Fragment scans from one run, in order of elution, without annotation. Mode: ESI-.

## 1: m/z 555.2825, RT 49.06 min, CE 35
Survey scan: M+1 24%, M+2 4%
strong (>30%): 225.014 298.995
medium (5-30%): 165.038 207.015 243.059 255.273
weak (<5%): 183.032 317.101

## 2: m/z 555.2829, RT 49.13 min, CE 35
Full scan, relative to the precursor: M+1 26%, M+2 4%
strong (>30%): 225.020 299.087
medium (5-30%): 165.025 207.058 243.086 255.236 317.061
weak (<5%): 182.997

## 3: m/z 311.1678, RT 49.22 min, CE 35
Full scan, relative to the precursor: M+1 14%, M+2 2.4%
strong (>30%): 183.028
medium (5-30%): 184.138 211.989
weak (<5%): 170.024 247.202

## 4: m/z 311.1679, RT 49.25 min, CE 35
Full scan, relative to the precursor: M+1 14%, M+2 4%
strong (>30%): 183.017
medium (5-30%): 184.021
weak (<5%): 170.032 212.009 247.275

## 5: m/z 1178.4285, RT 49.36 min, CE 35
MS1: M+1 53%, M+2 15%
strong (>30%): 668.045 710.034
medium (5-30%): 465.077 506.849 524.849 608.138 709.381
weak (<5%): 422.735 524.166

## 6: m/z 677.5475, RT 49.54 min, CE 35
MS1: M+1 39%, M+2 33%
strong (>30%): 551.420 633.480 641.374 643.638 645.016 659.153 660.321
medium (5-30%): 365.292 405.093 419.207 420.031 463.067 597.332 600.523 608.545 612.829 623.283 658.387

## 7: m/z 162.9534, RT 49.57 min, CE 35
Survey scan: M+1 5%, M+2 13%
strong (>30%): 125.029 127.042
medium (5-30%): 119.154
weak (<5%): 90.971

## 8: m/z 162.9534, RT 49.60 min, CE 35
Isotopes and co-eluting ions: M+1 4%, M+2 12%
strong (>30%): 125.058 126.922

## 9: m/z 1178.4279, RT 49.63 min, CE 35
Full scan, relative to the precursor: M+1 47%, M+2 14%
strong (>30%): 668.060 710.041
medium (5-30%): 465.200 506.927 524.959 608.220
weak (<5%): 524.144 625.601 727.715

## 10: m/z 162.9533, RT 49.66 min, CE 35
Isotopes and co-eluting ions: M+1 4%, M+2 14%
strong (>30%): 125.037 126.967

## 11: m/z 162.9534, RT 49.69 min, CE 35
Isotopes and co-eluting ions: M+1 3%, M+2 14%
strong (>30%): 125.051 127.077
weak (<5%): 100.961 119.101 121.960 135.095

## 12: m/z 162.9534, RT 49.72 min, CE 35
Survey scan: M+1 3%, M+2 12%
strong (>30%): 125.033 127.064
weak (<5%): 95.152 119.172

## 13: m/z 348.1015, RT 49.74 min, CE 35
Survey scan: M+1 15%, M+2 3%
strong (>30%): 207.050 304.046

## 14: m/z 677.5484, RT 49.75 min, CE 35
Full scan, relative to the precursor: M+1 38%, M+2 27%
strong (>30%): 271.163 409.419 456.428 593.851 600.496 605.539 617.490 622.524 623.132 657.137
medium (5-30%): 238.956 367.669 581.285 632.351 660.070

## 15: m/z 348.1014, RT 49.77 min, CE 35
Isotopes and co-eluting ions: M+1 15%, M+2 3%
strong (>30%): 207.030 304.050

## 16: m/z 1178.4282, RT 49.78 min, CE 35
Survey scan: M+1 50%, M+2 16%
strong (>30%): 668.046 709.976
medium (5-30%): 465.267 506.552 507.171 524.926 608.184
weak (<5%): 625.755 727.899

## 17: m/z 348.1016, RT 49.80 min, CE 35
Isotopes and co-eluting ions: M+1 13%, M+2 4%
strong (>30%): 207.035 304.080

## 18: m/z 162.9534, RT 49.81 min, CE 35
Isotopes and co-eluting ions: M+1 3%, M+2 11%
strong (>30%): 124.936 126.970
weak (<5%): 119.095

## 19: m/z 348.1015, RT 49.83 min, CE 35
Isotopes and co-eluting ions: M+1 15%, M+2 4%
strong (>30%): 207.010 304.039

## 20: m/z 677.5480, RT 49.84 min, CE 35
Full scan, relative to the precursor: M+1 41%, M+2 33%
strong (>30%): 581.284 623.354 633.418 645.221 658.361
medium (5-30%): 387.276 397.368 456.238 487.579 544.780 595.429 612.868 617.580 627.025 657.477 659.357

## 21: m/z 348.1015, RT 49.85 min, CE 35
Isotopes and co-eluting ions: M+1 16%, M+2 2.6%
strong (>30%): 207.034 304.102

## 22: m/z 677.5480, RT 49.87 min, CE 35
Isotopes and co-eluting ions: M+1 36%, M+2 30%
strong (>30%): 424.150 503.316 573.268 600.309 623.378 641.480 645.122 657.559
medium (5-30%): 197.179 312.348 435.764 455.410 456.305 555.252

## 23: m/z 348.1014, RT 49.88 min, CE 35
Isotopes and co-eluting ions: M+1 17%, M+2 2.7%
strong (>30%): 207.106 304.096

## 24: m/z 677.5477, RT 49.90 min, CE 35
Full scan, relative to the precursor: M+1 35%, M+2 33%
strong (>30%): 456.656 612.935 618.682 645.355 659.950
medium (5-30%): 269.328 339.232 454.979 581.472 585.480 589.327 592.793 617.564 623.450 657.547

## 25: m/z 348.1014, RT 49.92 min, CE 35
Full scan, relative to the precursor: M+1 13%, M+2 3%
strong (>30%): 207.050 304.039

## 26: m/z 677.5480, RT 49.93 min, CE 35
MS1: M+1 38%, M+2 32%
strong (>30%): 391.349 612.829 645.258 659.495
medium (5-30%): 435.190 457.041 592.989 600.319 619.434 621.214 631.381 640.997

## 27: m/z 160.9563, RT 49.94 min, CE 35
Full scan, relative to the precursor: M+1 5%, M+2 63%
strong (>30%): 125.045

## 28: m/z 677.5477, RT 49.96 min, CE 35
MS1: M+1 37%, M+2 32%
strong (>30%): 351.343 633.624 659.456
medium (5-30%): 343.006 347.257 353.705 406.927 456.381 463.502 593.095 595.204 605.378 623.460 631.660 642.055 645.143 657.567 658.648 660.284

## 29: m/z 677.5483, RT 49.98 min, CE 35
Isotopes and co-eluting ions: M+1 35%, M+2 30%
strong (>30%): 457.388 612.804 641.607 645.074 657.304 659.227
medium (5-30%): 336.057 423.090 581.619 600.753 607.512 633.920

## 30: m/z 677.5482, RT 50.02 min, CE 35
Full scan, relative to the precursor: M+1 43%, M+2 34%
strong (>30%): 420.987 441.289 529.217 575.466 581.802 613.035 618.660 622.964 633.326 641.422 645.525 659.204
medium (5-30%): 309.379 456.324 457.122 549.445 591.551 599.734 600.801 623.765 639.389 644.300

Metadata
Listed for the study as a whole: Jatropha curcas, blank sample
Mass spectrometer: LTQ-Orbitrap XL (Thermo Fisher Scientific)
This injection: tissue: fruit; isolate: KDRI2022_SE15_JC0001; organism: Jatropha curcas
Title: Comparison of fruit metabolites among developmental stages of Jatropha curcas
